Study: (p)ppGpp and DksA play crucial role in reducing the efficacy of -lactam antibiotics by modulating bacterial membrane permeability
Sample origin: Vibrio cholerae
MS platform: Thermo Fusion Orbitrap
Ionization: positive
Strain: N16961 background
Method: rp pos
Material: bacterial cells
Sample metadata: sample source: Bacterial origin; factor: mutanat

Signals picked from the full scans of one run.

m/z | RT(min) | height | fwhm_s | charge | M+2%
723.999 | 10.77 | 9.4e3 | 11 | - | -
790.431 | 10.77 | 6.4e3 | 11 | - | -
698.499 | 10.80 | 3.7e4 | 16 | 1 | -
303.232 | 10.80 | 3.6e4 | 12 | - | -
391.754 | 10.80 | 1.8e4 | 39 | 2 | -
409.329 | 10.80 | 1.7e4 | 7 | - | -
703.454 | 10.80 | 1.6e4 | 18 | - | -
734.470 | 10.80 | 1.5e4 | 39 | - | -
760.452 | 10.80 | 1.2e4 | 64 | - | -
710.485 | 10.80 | 1.1e4 | 27 | - | -
105.040 | 10.80 | 8.7e3 | 16 | - | -
383.765 | 10.80 | 8.5e3 | 16 | - | -
130.159 | 10.80 | 7.9e3 | 12 | - | -
323.256 | 10.83 | 2.8e4 | 11 | - | -
485.289 | 10.83 | 2.4e4 | 16 | - | -
447.251 | 10.83 | 2.1e4 | 9 | - | -
391.225 | 10.83 | 1.5e4 | 37 | - | -
94.065 | 10.83 | 1.0e4 | 55 | - | -
74.060 | 10.83 | 9.6e3 | 103 | - | -
151.112 | 10.83 | 9.2e3 | 18 | - | -
608.429 | 10.86 | 4.2e4 | 11 | 1 | -
375.251 | 10.86 | 2.7e4 | 7 | - | -
552.508 | 10.86 | 2.3e4 | 55 | - | -
200.201 | 10.86 | 2.3e4 | 5 | - | -
341.305 | 10.86 | 1.6e4 | 64 | - | -
495.441 | 10.86 | 1.6e4 | 30 | - | -
425.362 | 10.86 | 1.2e4 | 32 | - | -
328.321 | 10.86 | 1.2e4 | 9 | - | -
693.563 | 10.86 | 1.1e4 | 41 | - | -
458.348 | 10.89 | 4.7e4 | 9 | - | -
727.460 | 10.89 | 4.4e4 | 9 | 1 | -
282.279 | 10.89 | 4.2e4 | 9 | - | -
414.322 | 10.89 | 3.3e4 | 7 | - | -
350.267 | 10.89 | 2.8e4 | 7 | - | -
441.321 | 10.89 | 2.3e4 | 7 | - | -
487.231 | 10.89 | 2.2e4 | 7 | - | -
438.787 | 10.89 | 2.2e4 | 7 | - | -
695.464 | 10.89 | 1.1e4 | 11 | - | -
642.603 | 10.89 | 8.8e3 | 9 | - | -
997.158 | 10.89 | 7.2e3 | 11 | - | -
350.715 | 10.91 | 4.4e4 | 16 | 2 | -
573.400 | 10.91 | 3.1e4 | 7 | - | -
529.373 | 10.91 | 2.8e4 | 7 | - | -
466.293 | 10.91 | 2.8e4 | 11 | - | -
617.426 | 10.91 | 2.3e4 | 7 | - | -
504.320 | 10.91 | 2.3e4 | 7 | - | -
661.452 | 10.91 | 1.8e4 | 7 | - | -
245.051 | 10.91 | 1.7e4 | 136 | - | -
521.456 | 10.91 | 1.5e4 | 18 | - | -
514.651 | 10.91 | 1.4e4 | 7 | - | -
327.252 | 10.91 | 1.2e4 | 9 | - | -
261.221 | 10.94 | 4.2e4 | 28 | - | -
342.726 | 10.94 | 1.7e4 | 16 | - | -
699.595 | 10.94 | 1.3e4 | 53 | - | -
487.324 | 10.94 | 1.3e4 | 9 | - | -
383.315 | 10.94 | 1.1e4 | 32 | - | -
155.068 | 10.94 | 9.1e3 | 43 | - | -
615.496 | 10.97 | 4.3e4 | 25 | 1 | -
766.559 | 10.97 | 4.0e4 | 39 | 1 | -
376.174 | 10.97 | 4.0e4 | 9 | - | -
749.533 | 10.97 | 3.5e4 | 60 | 1 | -
759.449 | 10.97 | 2.9e4 | 32 | - | -
186.004 | 10.97 | 2.9e4 | 11 | - | -
714.507 | 10.97 | 2.2e4 | 14 | - | -
351.251 | 10.97 | 2.0e4 | 14 | - | -
775.548 | 10.97 | 1.9e4 | 36 | 1 | -
792.575 | 10.97 | 1.8e4 | 36 | - | -
797.531 | 10.97 | 1.7e4 | 53 | - | -
365.739 | 10.97 | 9.7e3 | 18 | - | -
383.352 | 10.97 | 9.3e3 | 27 | - | -
319.033 | 10.97 | 7.5e3 | 14 | - | -
766.469 | 10.97 | 7.2e3 | 9 | - | -
407.337 | 11.00 | 4.8e4 | 7 | - | -
363.311 | 11.00 | 4.5e4 | 9 | - | -
450.319 | 11.00 | 3.5e4 | 5 | - | -
380.337 | 11.00 | 3.5e4 | 11 | - | -
603.535 | 11.00 | 2.7e4 | 36 | 1 | -
168.979 | 11.00 | 2.1e4 | 28 | - | -
429.199 | 11.00 | 2.1e4 | 14 | - | -
445.171 | 11.00 | 2.0e4 | 12 | - | -
776.573 | 11.00 | 1.9e4 | 7 | - | -
344.225 | 11.00 | 1.8e4 | 12 | - | -
758.569 | 11.00 | 1.7e4 | 39 | 1 | -
752.520 | 11.00 | 1.7e4 | 21 | - | -
567.499 | 11.00 | 1.5e4 | 32 | - | -
431.231 | 11.00 | 1.4e4 | 7 | - | -
986.656 | 11.00 | 1.1e4 | 37 | - | -
995.006 | 11.00 | 9.6e3 | 16 | - | -
289.216 | 11.00 | 8.9e3 | 12 | - | -
517.409 | 11.00 | 7.7e3 | 25 | - | -
583.442 | 11.03 | 4.5e4 | 7 | - | -
627.468 | 11.03 | 2.8e4 | 7 | - | -
737.501 | 11.03 | 2.7e4 | 7 | - | -
339.289 | 11.03 | 2.6e4 | 21 | - | -
671.494 | 11.03 | 1.9e4 | 7 | - | -
465.821 | 11.03 | 1.5e4 | 11 | - | -
421.794 | 11.03 | 1.4e4 | 11 | - | -
443.808 | 11.03 | 1.3e4 | 9 | - | -
736.842 | 11.03 | 1.1e4 | 9 | - | -
445.247 | 11.03 | 7.5e3 | 9 | - | -
552.496 | 11.06 | 1.0e4 | 43 | - | -
235.206 | 11.09 | 2.7e4 | 11 | - | -
289.274 | 11.09 | 1.1e4 | 39 | - | -
273.242 | 11.09 | 8.4e3 | 19 | - | -
321.315 | 11.12 | 2.4e4 | 7 | - | -
852.747 | 11.12 | 1.7e4 | 7 | - | -
593.514 | 11.12 | 1.5e4 | 34 | - | -
397.172 | 11.12 | 1.4e4 | 9 | - | -
648.469 | 11.12 | 1.0e4 | 36 | - | -
384.746 | 11.12 | 9.3e3 | 20 | - | -
609.398 | 11.12 | 8.3e3 | 12 | - | -
144.066 | 11.12 | 7.9e3 | 11 | - | -
217.180 | 11.12 | 7.9e3 | 30 | - | -
271.206 | 11.12 | 7.3e3 | 9 | - | -
369.750 | 11.15 | 3.5e4 | 21 | - | -
528.499 | 11.15 | 3.4e4 | 9 | 1 | -
336.311 | 11.15 | 2.6e4 | 9 | - | -
372.293 | 11.15 | 1.9e4 | 21 | - | -
452.519 | 11.15 | 1.2e4 | 12 | - | -
560.471 | 11.15 | 1.1e4 | 41 | - | -
247.206 | 11.18 | 3.2e4 | 5 | - | -
280.264 | 11.18 | 1.4e4 | 5 | - | -
273.221 | 11.18 | 1.1e4 | 27 | - | -
695.463 | 11.18 | 6.5e3 | 11 | - | -
604.382 | 11.21 | 4.8e4 | 11 | 2 | -
658.441 | 11.21 | 3.3e4 | 14 | 1 | -
337.707 | 11.21 | 1.5e4 | 12 | - | -
612.367 | 11.21 | 1.5e4 | 12 | - | -
934.640 | 11.21 | 1.3e4 | 7 | - | -
682.443 | 11.21 | 1.0e4 | 9 | - | -
625.632 | 11.21 | 6.2e3 | 14 | - | -
283.203 | 11.24 | 1.5e4 | 7 | - | -
386.399 | 11.24 | 1.3e4 | 7 | - | -
679.474 | 11.24 | 8.2e3 | 14 | - | -
312.326 | 11.27 | 3.9e4 | 9 | - | -
582.582 | 11.27 | 2.6e4 | 25 | 1 | -
730.475 | 11.27 | 1.0e4 | 30 | - | -
404.374 | 11.30 | 3.7e4 | 9 | - | -
695.355 | 11.30 | 3.2e4 | 23 | - | -
685.710 | 11.30 | 3.1e4 | 25 | - | -
795.546 | 11.30 | 1.5e4 | 9 | 1 | -
696.368 | 11.30 | 1.3e4 | 14 | - | -
686.703 | 11.30 | 1.3e4 | 14 | - | -
508.582 | 11.30 | 1.1e4 | 35 | - | -
369.336 | 11.30 | 1.0e4 | 7 | - | -
750.734 | 11.30 | 1.0e4 | 59 | - | -
834.615 | 11.30 | 1.0e4 | 9 | - | -
195.174 | 11.30 | 5.5e3 | 14 | - | -
702.535 | 11.33 | 4.6e4 | 11 | - | -
707.491 | 11.33 | 4.6e4 | 11 | 1 | -
355.282 | 11.33 | 3.5e4 | 12 | - | -
641.483 | 11.33 | 3.4e4 | 11 | 1 | -
387.347 | 11.33 | 3.3e4 | 9 | - | -
717.468 | 11.33 | 3.2e4 | 18 | 2 | -
501.340 | 11.33 | 3.0e4 | 9 | - | -
496.385 | 11.33 | 2.9e4 | 7 | - | -
457.314 | 11.33 | 2.8e4 | 14 | - | -
751.518 | 11.33 | 2.6e4 | 11 | - | -
540.411 | 11.33 | 2.5e4 | 5 | - | -
452.358 | 11.33 | 2.2e4 | 9 | - | -
545.366 | 11.33 | 2.2e4 | 7 | - | -
685.509 | 11.33 | 1.7e4 | 11 | - | -
747.571 | 11.33 | 1.7e4 | 25 | - | -
790.587 | 11.33 | 1.7e4 | 9 | 1 | -
586.468 | 11.33 | 1.6e4 | 9 | - | -
728.465 | 11.33 | 1.5e4 | 27 | 1 | -
720.554 | 11.33 | 1.4e4 | 11 | - | -
333.300 | 11.33 | 1.4e4 | 41 | - | -
588.501 | 11.33 | 1.3e4 | 41 | - | -
350.327 | 11.33 | 1.2e4 | 9 | - | -
540.535 | 11.33 | 1.1e4 | 14 | - | -
758.480 | 11.33 | 9.3e3 | 18 | - | -
625.553 | 11.33 | 8.4e3 | 11 | - | -
398.242 | 11.33 | 7.7e3 | 9 | - | -
239.149 | 11.33 | 6.5e3 | 7 | - | -
413.288 | 11.36 | 3.4e4 | 9 | - | -
291.196 | 11.36 | 3.3e4 | 14 | - | -
408.332 | 11.36 | 2.5e4 | 11 | - | -
179.070 | 11.36 | 2.2e4 | 14 | - | -
729.534 | 11.36 | 1.2e4 | 7 | - | -
790.431 | 11.36 | 8.8e3 | 25 | - | -
406.789 | 11.36 | 7.3e3 | 7 | - | -
172.753 | 11.36 | 6.5e3 | 9 | - | -
367.229 | 11.36 | 6.3e3 | 19 | - | -
507.270 | 11.39 | 3.3e4 | 9 | - | -
369.261 | 11.39 | 2.1e4 | 11 | - | -
690.278 | 11.39 | 1.8e4 | 16 | 1 | -
690.726 | 11.39 | 1.8e4 | 16 | - | -
449.267 | 11.39 | 1.6e4 | 9 | - | -
172.751 | 11.39 | 1.4e4 | 16 | - | -
403.738 | 11.39 | 1.3e4 | 20 | - | -
410.472 | 11.39 | 1.2e4 | 7 | - | -
677.498 | 11.39 | 1.0e4 | 21 | - | -
372.219 | 11.39 | 6.7e3 | 14 | - | -
691.339 | 11.39 | 6.6e3 | 11 | - | -
498.488 | 11.42 | 3.2e4 | 12 | 1 | -
378.335 | 11.42 | 2.9e4 | 9 | - | -
706.501 | 11.42 | 2.7e4 | 20 | 1 | -
690.737 | 11.42 | 2.3e4 | 23 | 1 | -
356.316 | 11.42 | 1.9e4 | 9 | - | -
690.714 | 11.42 | 1.0e4 | 11 | - | -
459.187 | 11.42 | 9.4e3 | 11 | - | -
572.188 | 11.42 | 5.3e3 | 11 | - | -
368.425 | 11.45 | 2.2e4 | 20 | - | -
366.727 | 11.45 | 1.4e4 | 23 | - | -
690.312 | 11.45 | 1.2e4 | 7 | - | -
763.595 | 11.45 | 1.1e4 | 21 | - | -
689.398 | 11.45 | 1.1e4 | 18 | - | -
581.904 | 11.45 | 9.2e3 | 7 | - | -
703.495 | 11.45 | 6.6e3 | 11 | - | -
136.954 | 11.45 | 6.5e3 | 9 | - | -
775.463 | 11.45 | 6.4e3 | 16 | - | -
751.738 | 11.45 | 6.3e3 | 19 | - | -
130.159 | 11.45 | 5.6e3 | 11 | - | -
521.880 | 11.48 | 3.3e4 | 16 | 2 | -
690.696 | 11.48 | 1.3e4 | 18 | - | -
120.020 | 11.48 | 8.3e3 | 30 | - | -
167.107 | 11.48 | 6.7e3 | 16 | - | -
269.211 | 11.48 | 6.0e3 | 23 | - | -
336.326 | 11.51 | 4.5e4 | 9 | - | -
684.459 | 11.51 | 2.5e4 | 16 | - | -
537.878 | 11.51 | 1.6e4 | 7 | - | -
706.528 | 11.51 | 1.2e4 | 46 | - | -
447.347 | 11.51 | 1.1e4 | 14 | - | -
443.214 | 11.54 | 1.9e4 | 14 | - | -
357.741 | 11.54 | 1.6e4 | 25 | - | -
429.198 | 11.54 | 1.5e4 | 16 | - | -
774.457 | 11.54 | 1.5e4 | 23 | - | -
826.608 | 11.54 | 1.3e4 | 18 | 1 | -
695.964 | 11.54 | 1.1e4 | 12 | - | -
734.471 | 11.54 | 9.4e3 | 28 | - | -
524.604 | 11.54 | 7.7e3 | 23 | - | -
121.017 | 11.54 | 7.1e3 | 25 | - | -
385.179 | 11.57 | 3.4e4 | 18 | - | -
411.188 | 11.57 | 3.2e4 | 11 | - | -
724.977 | 11.57 | 2.6e4 | 9 | 2 | -
350.715 | 11.57 | 2.5e4 | 13 | 2 | -
358.241 | 11.57 | 1.6e4 | 21 | - | -
704.487 | 11.57 | 1.6e4 | 25 | - | -
690.295 | 11.57 | 1.5e4 | 20 | - | -
472.835 | 11.57 | 1.5e4 | 25 | - | -
565.567 | 11.57 | 1.2e4 | 34 | - | -
285.191 | 11.57 | 8.8e3 | 27 | - | -
317.141 | 11.57 | 8.0e3 | 30 | - | -
115.075 | 11.57 | 7.6e3 | 34 | - | -
369.750 | 11.60 | 4.7e4 | 11 | - | -
586.541 | 11.60 | 4.1e4 | 16 | 1 | -
740.520 | 11.60 | 2.8e4 | 30 | - | -
715.501 | 11.60 | 1.7e4 | 36 | - | -
379.248 | 11.60 | 1.7e4 | 7 | - | -
723.996 | 11.60 | 1.7e4 | 9 | - | -
275.237 | 11.60 | 1.7e4 | 28 | - | -
120.981 | 11.60 | 1.6e4 | 9 | - | -
152.969 | 11.60 | 1.5e4 | 175 | - | -
737.984 | 11.60 | 1.4e4 | 12 | 1 | -
462.147 | 11.60 | 9.2e3 | 34 | - | -
523.472 | 11.60 | 7.2e3 | 14 | - | -
615.496 | 11.63 | 3.5e4 | 23 | 1 | -
745.489 | 11.63 | 2.7e4 | 12 | - | -
619.528 | 11.63 | 2.2e4 | 26 | 1 | -
551.504 | 11.63 | 2.0e4 | 25 | - | -
421.329 | 11.63 | 1.5e4 | 14 | - | -
553.369 | 11.63 | 1.4e4 | 32 | - | -
399.347 | 11.63 | 1.4e4 | 21 | - | -
685.436 | 11.63 | 1.3e4 | 12 | - | -
798.533 | 11.63 | 8.9e3 | 16 | - | -
664.457 | 11.63 | 7.8e3 | 7 | - | -
406.329 | 11.65 | 4.4e4 | 16 | 1 | -
477.370 | 11.65 | 3.8e4 | 5 | - | -
530.432 | 11.65 | 3.1e4 | 7 | - | -
874.619 | 11.65 | 1.7e4 | 18 | - | -
311.258 | 11.65 | 1.2e4 | 42 | - | -
617.513 | 11.65 | 1.0e4 | 12 | - | -
579.535 | 11.65 | 9.6e3 | 21 | - | -
449.360 | 11.65 | 7.7e3 | 18 | - | -
234.097 | 11.65 | 7.1e3 | 16 | - | -
419.229 | 11.68 | 3.6e4 | 10 | - | -
376.342 | 11.68 | 3.2e4 | 7 | - | -
774.527 | 11.68 | 3.0e4 | 23 | 1 | -
702.993 | 11.68 | 2.2e4 | 11 | - | -
389.265 | 11.68 | 2.0e4 | 7 | - | -
257.247 | 11.68 | 1.9e4 | 7 | - | -
775.549 | 11.68 | 1.9e4 | 26 | - | -
418.353 | 11.68 | 1.7e4 | 7 | - | -
522.885 | 11.68 | 1.6e4 | 9 | - | -
890.618 | 11.68 | 1.5e4 | 7 | - | -
674.476 | 11.68 | 1.5e4 | 9 | - | -
705.491 | 11.68 | 9.9e3 | 14 | - | -
716.001 | 11.71 | 4.7e4 | 12 | - | -
435.205 | 11.71 | 4.0e4 | 9 | - | -
351.508 | 11.71 | 4.0e4 | 7 | - | -
355.038 | 11.71 | 3.9e4 | 7 | - | -
715.480 | 11.71 | 3.8e4 | 7 | - | -
441.200 | 11.71 | 3.7e4 | 7 | - | -
903.124 | 11.71 | 3.6e4 | 9 | 2 | -
458.233 | 11.71 | 3.1e4 | 7 | - | -
762.505 | 11.71 | 2.8e4 | 7 | - | -
458.362 | 11.71 | 2.5e4 | 7 | - | -
603.534 | 11.71 | 2.2e4 | 26 | 1 | -
761.489 | 11.71 | 2.0e4 | 23 | - | -
443.199 | 11.71 | 2.0e4 | 7 | - | -
429.240 | 11.71 | 1.9e4 | 9 | - | -
407.275 | 11.71 | 1.9e4 | 7 | - | -
917.137 | 11.71 | 1.6e4 | 7 | - | -
663.454 | 11.71 | 1.5e4 | 21 | - | -
75.044 | 11.71 | 1.4e4 | 126 | - | -
721.646 | 11.71 | 1.2e4 | 14 | - | -
430.212 | 11.71 | 1.2e4 | 7 | - | -
73.029 | 11.71 | 1.0e4 | 44 | - | -
577.510 | 11.71 | 1.0e4 | 19 | - | -
900.635 | 11.74 | 4.0e4 | 10 | 2 | -
493.251 | 11.74 | 2.4e4 | 9 | - | -
534.486 | 11.74 | 2.2e4 | 12 | - | -
466.350 | 11.74 | 2.1e4 | 10 | - | -
430.201 | 11.74 | 1.9e4 | 9 | - | -
550.863 | 11.74 | 1.8e4 | 10 | - | -
921.773 | 11.74 | 1.6e4 | 10 | - | -
411.225 | 11.74 | 1.6e4 | 10 | - | -
678.507 | 11.74 | 1.6e4 | 21 | - | -
628.499 | 11.77 | 2.7e4 | 10 | - | -
633.455 | 11.77 | 2.3e4 | 10 | - | -
672.526 | 11.77 | 2.2e4 | 7 | - | -
677.481 | 11.77 | 2.1e4 | 7 | - | -
665.533 | 11.77 | 1.8e4 | 28 | - | -
567.447 | 11.77 | 1.6e4 | 9 | - | -
287.237 | 11.77 | 1.2e4 | 23 | - | -
493.281 | 11.77 | 1.1e4 | 7 | - | -
515.262 | 11.77 | 1.0e4 | 7 | - | -
611.473 | 11.77 | 9.7e3 | 7 | - | -
379.282 | 11.77 | 9.0e3 | 21 | - | -
259.066 | 11.77 | 7.9e3 | 18 | - | -
673.482 | 11.77 | 7.5e3 | 16 | - | -
521.457 | 11.77 | 7.3e3 | 26 | - | -
584.473 | 11.80 | 4.5e4 | 10 | 1 | -
545.402 | 11.80 | 4.4e4 | 10 | - | -
452.395 | 11.80 | 3.9e4 | 12 | - | -
413.324 | 11.80 | 3.9e4 | 11 | - | -
589.429 | 11.80 | 3.2e4 | 10 | - | -
479.394 | 11.80 | 3.2e4 | 11 | - | -
745.489 | 11.80 | 2.6e4 | 12 | - | -
523.420 | 11.80 | 2.5e4 | 11 | - | -
408.368 | 11.80 | 2.5e4 | 11 | - | -
369.298 | 11.80 | 2.1e4 | 9 | - | -
435.368 | 11.80 | 2.1e4 | 9 | - | -
741.525 | 11.80 | 1.3e4 | 12 | - | -
751.998 | 11.80 | 1.1e4 | 9 | - | -
372.717 | 11.80 | 7.6e3 | 9 | - | -
391.342 | 11.83 | 2.0e4 | 9 | - | -
750.993 | 11.83 | 1.7e4 | 11 | 2 | -
727.507 | 11.83 | 1.6e4 | 11 | 2 | -
130.965 | 11.83 | 1.6e4 | 23 | - | -
357.243 | 11.83 | 1.4e4 | 14 | - | -
797.531 | 11.83 | 1.2e4 | 14 | - | -
206.102 | 11.83 | 1.2e4 | 60 | - | -
163.112 | 11.83 | 8.6e3 | 21 | - | -
573.434 | 11.83 | 8.1e3 | 9 | - | -
281.048 | 11.83 | 7.1e3 | 16 | - | -
524.452 | 11.83 | 6.9e3 | 7 | - | -
166.985 | 11.86 | 4.3e4 | 41 | - | -
385.725 | 11.86 | 2.9e4 | 16 | 2 | -
379.735 | 11.86 | 2.3e4 | 12 | - | -
422.204 | 11.86 | 1.7e4 | 14 | 2 | -
153.007 | 11.86 | 1.5e4 | 43 | - | -
103.007 | 11.86 | 1.4e4 | 12 | - | -
485.381 | 11.86 | 1.3e4 | 11 | - | -
138.989 | 11.86 | 1.1e4 | 39 | - | -
529.408 | 11.86 | 1.1e4 | 11 | - | -
791.481 | 11.86 | 9.8e3 | 16 | - | -
441.355 | 11.86 | 9.0e3 | 11 | - | -
267.033 | 11.86 | 7.5e3 | 21 | - | -
822.458 | 11.86 | 7.3e3 | 11 | - | -
429.199 | 11.86 | 7.2e3 | 16 | - | -
365.106 | 11.86 | 7.1e3 | 12 | - | -
785.463 | 11.89 | 4.1e4 | 16 | 1 | -
790.446 | 11.89 | 3.2e4 | 14 | 1 | -
754.479 | 11.89 | 2.9e4 | 14 | 1 | -
817.466 | 11.89 | 2.7e4 | 14 | 1 | -
485.843 | 11.89 | 2.4e4 | 14 | 2 | -
416.746 | 11.89 | 1.5e4 | 11 | - | -
180.984 | 11.89 | 1.5e4 | 21 | - | -
415.183 | 11.89 | 1.4e4 | 14 | - | -
787.480 | 11.89 | 1.3e4 | 12 | - | -
105.040 | 11.89 | 1.2e4 | 36 | - | -
827.438 | 11.89 | 1.1e4 | 11 | - | -
774.459 | 11.89 | 1.0e4 | 14 | - | -
335.165 | 11.89 | 9.9e3 | 20 | - | -
88.953 | 11.89 | 9.7e3 | 25 | - | -
233.115 | 11.89 | 8.7e3 | 21 | - | -
414.700 | 11.89 | 8.1e3 | 12 | - | -
844.426 | 11.89 | 6.1e3 | 11 | - | -
760.486 | 11.92 | 3.9e4 | 16 | - | -
765.465 | 11.92 | 2.9e4 | 16 | 1 | -
805.454 | 11.92 | 1.9e4 | 14 | 1 | -
167.023 | 11.92 | 1.5e4 | 34 | - | -
824.442 | 11.92 | 1.3e4 | 11 | - | -
839.447 | 11.92 | 1.1e4 | 9 | - | -
257.136 | 11.92 | 1.0e4 | 50 | - | -
828.438 | 11.92 | 1.0e4 | 11 | - | -
784.498 | 11.92 | 9.6e3 | 14 | - | -
823.483 | 11.92 | 9.6e3 | 12 | - | -
